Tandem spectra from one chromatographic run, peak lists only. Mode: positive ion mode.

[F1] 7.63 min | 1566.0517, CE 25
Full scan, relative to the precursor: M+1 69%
m=86.0968;h=3 m=184.0729;h=100 m=185.0764;h=2 m=730.5367;h=3 m=731.5399;h=3 m=804.5516;h=16

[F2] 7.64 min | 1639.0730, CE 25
m=86.0969;h=4 m=124.9998;h=2 m=184.0729;h=100 m=185.0763;h=7 m=804.5521;h=9 m=805.5556;h=10

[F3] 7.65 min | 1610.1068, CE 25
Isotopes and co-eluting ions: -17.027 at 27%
m=86.0968;h=5 m=184.0730;h=100 m=185.0763;h=4 m=780.5522;h=6 m=804.5524;h=3 m=805.5552;h=3 m=806.5624;h=3 m=830.5682;h=6 m=1610.1089;h=3

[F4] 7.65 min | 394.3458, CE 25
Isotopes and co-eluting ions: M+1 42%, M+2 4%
m=98.5825;h=1 m=301.2307;h=1 m=394.3461;h=100

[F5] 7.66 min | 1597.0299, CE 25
m=81.0703;h=4 m=86.0968;h=5 m=91.0546;h=3 m=93.0704;h=3 m=95.0859;h=4 m=107.0855;h=2 m=121.1007;h=3 m=184.0729;h=100 m=185.0763;h=8 m=311.2585;h=4 m=354.2786;h=2 m=621.4869;h=92 m=622.4903;h=84 m=792.5511;h=4 m=793.5590;h=4 m=794.5563;h=2 m=805.5566;h=4 m=806.5618;h=5

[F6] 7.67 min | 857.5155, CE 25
m=86.0968;h=4 m=124.9997;h=3 m=184.0729;h=100 m=185.0762;h=11 m=283.0180;h=14 m=575.5017;h=3

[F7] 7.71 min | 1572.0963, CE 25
m=86.0968;h=4 m=184.0730;h=100 m=198.0885;h=2 m=780.5521;h=11 m=792.5523;h=11 m=1572.0983;h=4

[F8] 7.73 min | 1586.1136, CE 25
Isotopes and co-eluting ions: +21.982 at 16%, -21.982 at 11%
m=86.0968;h=5 m=184.0729;h=100 m=185.0762;h=2 m=756.5536;h=7 m=830.5674;h=7 m=1586.1101;h=3

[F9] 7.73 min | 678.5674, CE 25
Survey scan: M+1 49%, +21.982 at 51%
m=110.9477;h=14 m=121.1016;h=15 m=184.0731;h=100 m=227.0457;h=11 m=301.2369;h=48 m=316.7002;h=12 m=326.3341;h=13 m=337.2722;h=34 m=389.9825;h=14 m=615.4924;h=24

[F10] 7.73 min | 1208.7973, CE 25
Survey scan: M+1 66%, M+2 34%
m=184.0730;h=7 m=201.0905;h=33 m=203.1059;h=4 m=219.1741;h=6 m=257.1529;h=68 m=259.1685;h=100 m=415.1718;h=3 m=563.2247;h=2 m=619.2856;h=2 m=671.3206;h=3 m=675.3545;h=5 m=727.3817;h=7 m=731.4136;h=5 m=781.3194;h=2 m=783.4454;h=13 m=839.5045;h=6 m=895.5736;h=8 m=899.5947;h=3

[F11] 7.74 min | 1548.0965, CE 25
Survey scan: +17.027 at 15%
m=86.0968;h=4 m=184.0728;h=100 m=756.5522;h=12 m=792.5521;h=13 m=1548.0991;h=4

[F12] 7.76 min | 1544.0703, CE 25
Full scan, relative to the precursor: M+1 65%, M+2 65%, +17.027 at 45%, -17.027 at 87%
m=86.0968;h=3 m=184.0730;h=100 m=756.5523;h=23

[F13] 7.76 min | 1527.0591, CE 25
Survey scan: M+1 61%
m=86.0969;h=3 m=184.0730;h=100 m=756.5527;h=21

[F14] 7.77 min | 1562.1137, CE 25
m=86.0968;h=4 m=184.0728;h=100 m=756.5521;h=11 m=806.5677;h=11 m=1562.1152;h=3

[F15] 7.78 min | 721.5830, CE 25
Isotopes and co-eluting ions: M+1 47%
m=86.0968;h=4 m=184.0730;h=100

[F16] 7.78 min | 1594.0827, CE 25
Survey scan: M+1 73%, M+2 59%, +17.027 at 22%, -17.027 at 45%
m=86.0968;h=4 m=184.0729;h=100 m=806.5677;h=23

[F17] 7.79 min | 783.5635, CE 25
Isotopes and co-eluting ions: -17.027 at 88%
m=86.0968;h=5 m=124.9998;h=3 m=184.0730;h=100 m=185.0764;h=32 m=186.0774;h=23 m=187.0807;h=2 m=783.5623;h=7

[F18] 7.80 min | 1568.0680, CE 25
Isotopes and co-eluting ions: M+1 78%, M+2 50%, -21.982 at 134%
m=86.0968;h=4 m=184.0729;h=100 m=780.5518;h=18 m=806.5672;h=4

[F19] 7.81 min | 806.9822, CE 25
m=86.0968;h=4 m=124.9996;h=2 m=184.0729;h=100

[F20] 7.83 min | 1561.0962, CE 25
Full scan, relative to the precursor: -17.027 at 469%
m=86.0968;h=4 m=184.0729;h=100 m=185.0762;h=6 m=780.5522;h=11 m=781.5556;h=11 m=1561.1030;h=4

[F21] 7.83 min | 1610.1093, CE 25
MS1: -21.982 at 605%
m=86.0968;h=6 m=124.9997;h=2 m=146.9817;h=2 m=184.0729;h=100 m=198.0890;h=3 m=645.4840;h=3 m=646.4872;h=2 m=780.5521;h=4 m=804.5512;h=6 m=806.5682;h=6 m=828.5456;h=2 m=829.5500;h=2 m=830.5664;h=5 m=1610.1172;h=3

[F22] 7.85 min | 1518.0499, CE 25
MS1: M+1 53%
m=86.0969;h=3 m=184.0730;h=100 m=730.5372;h=2 m=756.5529;h=6 m=780.5525;h=16

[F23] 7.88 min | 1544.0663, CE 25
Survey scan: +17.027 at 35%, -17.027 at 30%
m=86.0968;h=3 m=184.0729;h=100 m=756.5524;h=15 m=806.5685;h=8

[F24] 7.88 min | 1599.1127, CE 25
m=86.0968;h=6 m=184.0729;h=100 m=185.0764;h=7 m=198.0889;h=2 m=311.2566;h=3 m=597.4869;h=9 m=648.5085;h=2 m=780.5498;h=3 m=781.5557;h=3 m=793.5634;h=2 m=806.5709;h=2 m=807.5715;h=3 m=818.5667;h=3 m=819.5723;h=3 m=1599.1213;h=3

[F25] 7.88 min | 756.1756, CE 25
m=86.0968;h=3 m=184.0729;h=100

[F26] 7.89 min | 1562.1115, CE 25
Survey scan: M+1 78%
m=86.0968;h=4 m=184.0728;h=100 m=756.5522;h=10 m=806.5679;h=11 m=1562.1124;h=4

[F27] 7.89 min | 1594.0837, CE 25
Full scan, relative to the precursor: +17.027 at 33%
m=86.0967;h=4 m=184.0728;h=100 m=185.0762;h=6 m=806.5675;h=10 m=807.5709;h=10

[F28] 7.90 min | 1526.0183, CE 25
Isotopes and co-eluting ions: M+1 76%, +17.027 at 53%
m=81.0703;h=5 m=91.0545;h=5 m=95.0858;h=4 m=119.0855;h=4 m=146.9815;h=6 m=184.0730;h=10 m=311.2573;h=15 m=595.4701;h=7 m=596.4727;h=5 m=597.4868;h=58 m=621.4872;h=24 m=622.4903;h=33 m=623.4947;h=17 m=647.5022;h=100 m=719.4612;h=5 m=720.4648;h=4 m=778.5352;h=9 m=779.5378;h=11

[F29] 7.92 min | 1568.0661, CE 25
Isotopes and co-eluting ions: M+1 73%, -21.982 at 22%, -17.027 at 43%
m=86.0968;h=4 m=184.0729;h=100 m=780.5519;h=4 m=806.5688;h=17

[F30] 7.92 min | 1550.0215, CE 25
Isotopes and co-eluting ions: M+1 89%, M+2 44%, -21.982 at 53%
m=79.0547;h=3 m=81.0703;h=4 m=91.0546;h=4 m=93.0703;h=3 m=95.0858;h=4 m=105.0699;h=3 m=119.0854;h=3 m=146.9816;h=3 m=184.0730;h=23 m=313.2725;h=3 m=619.4693;h=5 m=620.4723;h=4 m=621.4869;h=77 m=647.5023;h=100 m=743.4616;h=3 m=744.4648;h=3 m=802.5349;h=4 m=803.5390;h=5

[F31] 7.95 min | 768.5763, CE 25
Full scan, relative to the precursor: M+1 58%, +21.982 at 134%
m=86.0968;h=4 m=88.1124;h=20 m=124.9996;h=2 m=184.0728;h=100

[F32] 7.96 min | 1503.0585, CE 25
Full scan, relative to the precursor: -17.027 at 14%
m=86.0967;h=3 m=184.0728;h=100 m=756.5515;h=20

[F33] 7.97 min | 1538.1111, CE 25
m=86.0968;h=4 m=184.0728;h=100 m=756.5521;h=11 m=782.5677;h=11 m=1538.1145;h=4

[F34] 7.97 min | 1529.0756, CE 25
m=86.0968;h=3 m=184.0729;h=100 m=185.0762;h=6 m=782.5681;h=11 m=783.5715;h=12

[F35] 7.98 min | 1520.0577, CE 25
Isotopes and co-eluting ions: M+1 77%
m=86.0968;h=3 m=184.0729;h=100 m=782.5678;h=21

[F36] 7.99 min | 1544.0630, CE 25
m=86.0968;h=3 m=184.0729;h=100 m=782.5679;h=22

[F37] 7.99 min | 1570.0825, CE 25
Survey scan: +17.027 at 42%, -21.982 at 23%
m=86.0968;h=3 m=184.0729;h=100 m=185.0763;h=7 m=782.5681;h=13 m=783.5715;h=13

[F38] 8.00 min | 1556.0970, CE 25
m=86.0968;h=3 m=184.0730;h=100 m=185.0763;h=6 m=782.5684;h=9 m=783.5718;h=10

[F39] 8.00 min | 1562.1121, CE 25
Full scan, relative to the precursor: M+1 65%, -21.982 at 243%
m=86.0968;h=4 m=184.0729;h=100 m=780.5525;h=11 m=782.5680;h=10 m=1562.1160;h=5

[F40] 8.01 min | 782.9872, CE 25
m=86.0969;h=5 m=124.9997;h=2 m=184.0730;h=100

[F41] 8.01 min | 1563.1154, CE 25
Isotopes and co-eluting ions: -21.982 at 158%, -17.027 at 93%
m=86.0968;h=4 m=184.0729;h=100 m=185.0762;h=5 m=198.0886;h=2 m=780.5521;h=5 m=781.5558;h=5 m=782.5683;h=7 m=783.5717;h=5 m=1563.1177;h=4

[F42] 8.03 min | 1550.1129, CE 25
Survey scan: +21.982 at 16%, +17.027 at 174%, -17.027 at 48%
m=86.0968;h=4 m=184.0729;h=100 m=768.5524;h=12 m=782.5679;h=12 m=1550.1145;h=4

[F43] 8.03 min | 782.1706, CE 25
m=86.0969;h=4 m=124.9998;h=2 m=184.0731;h=100

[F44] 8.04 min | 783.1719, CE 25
m=86.0969;h=5 m=124.9997;h=3 m=184.0730;h=100 m=185.0764;h=6

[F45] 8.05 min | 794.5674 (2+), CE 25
m=86.0968;h=3 m=184.0729;h=100 m=794.5686;h=11

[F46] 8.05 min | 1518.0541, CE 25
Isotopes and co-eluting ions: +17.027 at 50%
m=86.0969;h=4 m=184.0730;h=100 m=185.0763;h=4 m=621.4847;h=4 m=745.4758;h=3 m=756.5496;h=2 m=768.5522;h=8 m=782.5680;h=7 m=783.5721;h=7 m=804.5502;h=6

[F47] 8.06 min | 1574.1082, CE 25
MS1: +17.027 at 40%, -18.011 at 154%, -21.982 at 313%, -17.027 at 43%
m=86.0968;h=6 m=146.9813;h=3 m=184.0730;h=100 m=185.0762;h=3 m=198.0892;h=2 m=621.4874;h=2 m=768.5531;h=5 m=782.5688;h=5 m=792.5516;h=3 m=804.5496;h=3 m=805.5535;h=3 m=806.5669;h=6 m=1574.1173;h=3

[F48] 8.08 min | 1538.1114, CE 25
m=86.0968;h=4 m=184.0729;h=100 m=756.5524;h=11 m=782.5679;h=11 m=1538.1136;h=4

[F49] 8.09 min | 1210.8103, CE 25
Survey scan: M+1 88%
m=203.1062;h=4 m=259.1685;h=100 m=415.1746;h=3 m=471.2367;h=2

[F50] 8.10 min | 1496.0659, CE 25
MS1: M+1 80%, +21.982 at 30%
m=86.0968;h=3 m=184.0729;h=100 m=782.5676;h=28

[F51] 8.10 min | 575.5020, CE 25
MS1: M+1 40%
m=79.0548;h=3 m=81.0703;h=22 m=83.0859;h=9 m=85.1016;h=6 m=93.0702;h=5 m=95.0858;h=23 m=97.1015;h=7 m=107.0856;h=3 m=109.1013;h=13 m=121.1012;h=5 m=123.1168;h=9 m=135.1167;h=3 m=137.1324;h=4 m=149.1320;h=3 m=161.1324;h=3 m=239.2366;h=6 m=263.2366;h=6 m=575.5004;h=100

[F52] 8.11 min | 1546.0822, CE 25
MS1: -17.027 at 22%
m=86.0968;h=3 m=184.0729;h=100 m=185.0763;h=6 m=782.5682;h=13 m=783.5716;h=14

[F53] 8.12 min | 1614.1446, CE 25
m=86.0968;h=4 m=184.0730;h=100 m=185.0764;h=2 m=782.5681;h=9 m=832.5840;h=9 m=1614.1395;h=3

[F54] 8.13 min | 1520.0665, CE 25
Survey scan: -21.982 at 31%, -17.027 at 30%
m=86.0968;h=3 m=184.0730;h=100 m=756.5527;h=10 m=782.5683;h=11 m=806.5670;h=2

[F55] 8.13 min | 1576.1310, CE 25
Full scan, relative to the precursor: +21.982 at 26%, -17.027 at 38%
m=86.0969;h=5 m=184.0730;h=100 m=782.5684;h=10 m=794.5685;h=10 m=1576.1289;h=4

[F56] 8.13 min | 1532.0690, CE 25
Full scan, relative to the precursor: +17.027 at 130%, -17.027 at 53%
m=86.0969;h=3 m=184.0730;h=100 m=624.5062;h=3 m=625.5090;h=3 m=756.5523;h=5 m=768.5527;h=7 m=782.5689;h=6 m=794.5679;h=4

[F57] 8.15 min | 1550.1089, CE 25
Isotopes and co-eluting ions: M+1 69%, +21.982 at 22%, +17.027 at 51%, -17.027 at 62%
m=86.0968;h=4 m=184.0730;h=100 m=645.4842;h=2 m=756.5527;h=8 m=768.5532;h=3 m=782.5682;h=3 m=786.4999;h=3 m=794.5683;h=8 m=1550.1162;h=4

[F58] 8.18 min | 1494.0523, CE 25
m=86.0969;h=3 m=184.0730;h=100 m=185.0762;h=6 m=756.5526;h=14 m=757.5557;h=15

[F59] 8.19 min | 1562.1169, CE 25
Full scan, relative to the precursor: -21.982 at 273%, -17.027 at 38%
m=86.0968;h=4 m=184.0730;h=100 m=198.0887;h=2 m=756.5528;h=11 m=806.5679;h=12 m=1562.1147;h=4

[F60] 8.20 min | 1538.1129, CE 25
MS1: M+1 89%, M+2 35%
m=86.0968;h=4 m=184.0728;h=100 m=756.5522;h=12 m=782.5679;h=12 m=1538.1136;h=4

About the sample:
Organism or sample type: Mus musculus
MS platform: Thermo Q Exactive Plus Orbitrap
Study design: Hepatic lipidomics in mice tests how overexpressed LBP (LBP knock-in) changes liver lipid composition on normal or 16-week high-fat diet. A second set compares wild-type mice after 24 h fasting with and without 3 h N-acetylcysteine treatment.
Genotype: wild type
Method: positive mode, reversed phase C18
Material: liver
Treatment: 24 h fasting, no NAC
Dataset: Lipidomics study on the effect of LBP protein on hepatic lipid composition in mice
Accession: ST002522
